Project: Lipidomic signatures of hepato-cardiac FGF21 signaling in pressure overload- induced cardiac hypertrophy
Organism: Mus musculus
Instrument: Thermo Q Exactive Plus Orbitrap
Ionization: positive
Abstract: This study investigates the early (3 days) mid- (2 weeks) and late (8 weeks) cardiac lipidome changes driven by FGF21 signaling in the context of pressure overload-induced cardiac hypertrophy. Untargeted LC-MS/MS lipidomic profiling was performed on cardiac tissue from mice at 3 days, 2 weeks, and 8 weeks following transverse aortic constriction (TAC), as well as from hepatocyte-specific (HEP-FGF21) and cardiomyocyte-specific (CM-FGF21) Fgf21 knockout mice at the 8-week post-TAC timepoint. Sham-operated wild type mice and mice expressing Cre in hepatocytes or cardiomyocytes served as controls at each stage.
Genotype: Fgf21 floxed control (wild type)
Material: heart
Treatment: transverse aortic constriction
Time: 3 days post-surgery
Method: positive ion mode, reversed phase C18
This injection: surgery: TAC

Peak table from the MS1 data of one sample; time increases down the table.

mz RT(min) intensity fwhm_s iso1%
768.5533 8.99 9.6e5 11 -
796.6096 8.99 3.5e5 5 -
185.9831 8.99 1.7e5 12 -
528.4097 8.99 1.3e5 12 -
814.5330 9.01 1.0e6 30 48
783.6360 9.01 8.8e5 16 50
769.5572 9.01 8.3e5 7 -
806.6050 9.01 7.1e5 8 -
788.5601 9.01 4.9e5 12 -
194.0797 9.01 2.8e5 10 -
756.5912 9.01 2.5e5 12 -
438.3781 9.01 1.4e5 27 -
194.2088 9.01 1.4e5 8 -
820.6186 9.03 1.2e6 10 57
652.4931 9.03 4.4e5 11 -
732.5900 9.03 2.6e5 18 -
196.2481 9.03 1.7e5 12 -
194.2012 9.03 1.5e5 6 -
614.4407 9.03 1.4e5 11 -
795.6067 9.05 1.2e6 16 -
778.5762 9.05 1.1e6 11 -
651.5110 9.05 9.0e5 16 -
652.5032 9.05 2.6e5 11 -
202.7719 9.05 1.8e5 12 -
196.2460 9.05 1.6e5 6 -
175.1226 9.05 1.4e5 18 -
194.2069 9.05 9.6e4 10 -
789.5636 9.07 2.7e5 11 -
793.2821 9.07 2.3e5 13 -
200.6243 9.07 2.1e5 8 -
200.4977 9.08 5.1e5 11 -
198.2632 9.08 4.6e5 13 -
200.5019 9.08 4.0e5 11 -
879.6347 9.08 3.8e5 11 -
198.2609 9.08 2.8e5 13 -
810.3364 9.08 2.1e5 11 -
894.6558 9.08 1.9e5 6 -
868.6328 9.08 1.5e5 18 -
200.6206 9.08 1.4e5 8 -
868.6518 9.10 1.1e6 22 69
854.6371 9.10 1.8e5 13 -
772.6141 9.10 1.2e5 14 -
779.5790 9.11 6.2e5 11 -
907.6894 9.11 3.9e5 11 74
810.8487 9.11 2.6e5 12 -
200.4951 9.11 2.4e5 13 -
927.6780 9.11 1.9e5 11 -
654.5440 9.11 1.7e5 8 -
720.5544 9.11 1.7e5 8 -
652.5108 9.13 1.0e6 6 28
651.4962 9.13 9.9e5 12 -
200.3745 9.13 7.5e5 11 -
200.3718 9.13 4.4e5 11 -
796.6111 9.13 3.3e5 12 -
202.7745 9.13 3.1e5 12 -
200.4994 9.13 3.0e5 9 -
809.8400 9.13 2.6e5 11 -
893.6521 9.13 2.4e5 13 -
781.5557 9.13 1.6e5 7 -
199.6146 9.13 1.3e5 7 -
785.5899 9.14 4.9e5 23 -
579.5337 9.14 3.2e5 9 -
226.1197 9.14 2.4e5 4 -
764.5226 9.14 2.2e5 9 -
341.3041 9.14 2.0e5 17 -
197.3917 9.14 1.6e5 5 -
197.3900 9.14 1.1e5 6 -
790.5596 9.16 7.3e5 15 58
880.6383 9.16 1.9e5 13 -
702.5432 9.19 7.2e5 9 38
846.6352 9.19 6.2e5 11 68
171.1488 9.19 5.9e5 23 -
749.5306 9.19 1.8e5 19 -
199.6155 9.19 1.1e5 7 -
205.8624 9.19 9.9e4 7 -
205.8601 9.19 9.1e4 9 -
809.6532 9.21 6.5e5 11 -
605.5495 9.23 1.2e6 14 45
832.5814 9.23 8.5e5 19 48
776.5598 9.23 7.8e5 13 72
738.5433 9.23 3.6e5 11 55
747.7197 9.23 1.7e5 7 -
1484.0639 9.23 1.2e5 5 103
652.5507 9.23 1.1e5 6 -
212.2118 9.23 1.1e5 261 -
692.5222 9.26 1.2e6 9 39
167.1539 9.26 6.5e5 27 -
748.7266 9.26 3.0e5 9 73
195.1222 9.26 1.3e5 6 -
327.0073 9.26 9.0e4 15 -
339.2884 9.26 8.4e4 10 -
181.1219 9.26 6.2e4 18 -
832.5627 9.27 3.7e5 11 67
794.5904 9.29 4.4e5 6 -
895.6725 9.29 3.3e5 17 44
607.5564 9.29 1.3e5 8 -
858.5763 9.29 1.1e5 11 -
939.5399 9.29 8.7e4 4 -
502.3153 9.29 8.1e4 16 -
227.1273 9.29 7.1e4 16 -
